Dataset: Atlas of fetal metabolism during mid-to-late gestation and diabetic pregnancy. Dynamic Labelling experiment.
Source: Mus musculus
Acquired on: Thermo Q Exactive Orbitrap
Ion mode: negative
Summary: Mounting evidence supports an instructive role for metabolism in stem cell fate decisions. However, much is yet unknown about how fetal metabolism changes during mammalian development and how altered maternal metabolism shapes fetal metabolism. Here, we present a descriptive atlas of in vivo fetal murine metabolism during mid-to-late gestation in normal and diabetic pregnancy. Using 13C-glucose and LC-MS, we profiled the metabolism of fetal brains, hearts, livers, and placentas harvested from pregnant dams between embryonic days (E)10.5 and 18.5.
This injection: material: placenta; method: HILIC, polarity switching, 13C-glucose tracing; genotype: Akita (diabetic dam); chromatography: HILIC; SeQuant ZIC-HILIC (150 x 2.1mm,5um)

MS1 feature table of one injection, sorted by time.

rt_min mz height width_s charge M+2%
15.62 253.905 9.2e3 20 - -
15.67 174.946 9.9e3 40 - -
15.67 305.214 9.3e3 27 - -
15.67 159.101 8.5e3 23 - -
15.73 264.160 9.1e3 27 - -
15.78 492.792 1.2e4 43 - -
15.78 225.088 1.0e4 40 - -
15.78 168.080 9.1e3 24 - -
15.78 104.024 8.6e3 23 - -
15.89 117.054 1.2e4 241 - -
15.95 152.001 1.0e4 40 - -
15.95 232.083 9.9e3 80 - -
15.95 140.985 9.2e3 20 - -
16.01 208.933 8.5e4 70 - -
16.01 288.908 2.1e4 70 - -
16.01 115.029 1.1e4 43 - -
16.06 210.930 3.3e4 63 - -
16.06 94.983 2.0e4 14 - -
16.06 394.858 1.2e4 92 - -
16.06 172.991 1.0e4 27 - -
16.06 123.044 9.4e3 83 - -
16.17 286.911 4.7e4 70 - -
16.17 281.150 1.1e4 182 - -
16.17 381.202 9.4e3 23 - -
16.17 262.144 9.2e3 113 - -
16.17 116.070 8.7e3 20 - -
16.23 253.085 1.1e4 67 - -
16.28 97.028 1.2e4 159 - -
16.34 158.071 1.3e4 87 - -
16.34 226.072 1.1e4 60 - -
16.34 662.826 8.8e3 23 - -
16.39 498.799 1.9e4 260 - -
16.39 518.816 1.7e4 362 - -
16.39 447.995 1.2e4 66 - -
16.39 168.057 9.3e3 30 - -
16.45 264.160 9.7e3 17 - -
16.45 167.045 9.5e3 89 - -
16.50 454.836 1.8e4 323 - -
16.50 396.833 1.4e4 106 - -
16.50 229.071 9.6e3 30 - -
16.56 415.843 1.9e4 493 - -
16.56 208.097 1.3e4 450 - -
16.56 313.930 1.0e4 43 - -
16.56 137.054 9.4e3 33 - -
16.56 486.875 9.0e3 20 - -
16.61 436.825 6.2e4 509 1 -
16.61 476.818 3.2e4 480 - -
16.61 385.859 1.7e4 290 - -
16.61 239.059 1.1e4 231 - -
16.61 174.966 9.9e3 26 - -
16.61 386.181 9.5e3 39 - -
16.61 341.178 9.4e3 13 - -
16.67 430.817 2.1e4 286 - -
16.67 343.062 1.2e4 99 - -
16.67 540.798 1.2e4 115 - -
16.67 172.991 1.1e4 59 - -
16.67 418.858 1.1e4 39 - -
16.77 199.006 2.4e4 645 - -
16.77 354.920 1.2e4 155 - -
16.77 381.202 1.1e4 33 - -
16.83 370.851 1.9e4 473 - -
16.83 143.034 1.2e4 188 - -
16.89 339.199 3.3e4 696 - -
16.89 94.982 1.8e4 16 - -
16.89 485.877 1.2e4 62 - -
16.89 412.861 9.5e3 36 - -
16.94 466.867 1.3e4 43 - -
16.99 452.799 1.7e4 424 - -
16.99 398.839 1.3e4 95 - -
16.99 163.050 1.1e4 43 - -
16.99 88.987 1.0e4 46 - -
16.99 229.071 1.0e4 20 - -
17.05 154.050 1.1e4 26 - -
17.05 461.158 9.8e3 29 - -
17.10 96.987 1.2e4 78 - -
17.10 99.007 1.2e4 23 - -
17.10 130.086 1.1e4 23 - -
17.10 438.824 1.1e4 155 - -
17.10 141.054 9.7e3 13 - -
17.16 160.909 1.1e4 16 - -
17.16 241.083 9.4e3 23 - -
17.21 337.866 2.3e4 479 - -
17.21 177.091 1.3e4 208 - -
17.21 142.049 1.2e4 159 - -
17.27 156.907 3.1e4 118 - -
17.27 140.034 1.1e4 92 - -
17.27 110.071 1.0e4 16 - -
17.27 143.045 9.0e3 26 - -
17.32 118.003 1.2e4 46 - -
17.32 140.985 1.0e4 56 - -
17.38 97.003 9.9e3 23 - -
17.38 194.963 9.7e3 20 - -
17.43 377.841 1.3e4 36 - -
17.43 492.791 1.1e4 39 - -
17.43 71.012 9.9e3 29 - -
17.48 397.836 1.4e4 59 - -
17.48 106.048 1.0e4 29 - -
17.48 410.884 9.9e3 26 - -
17.54 652.758 1.3e4 121 - -
17.54 216.933 1.2e4 101 - -
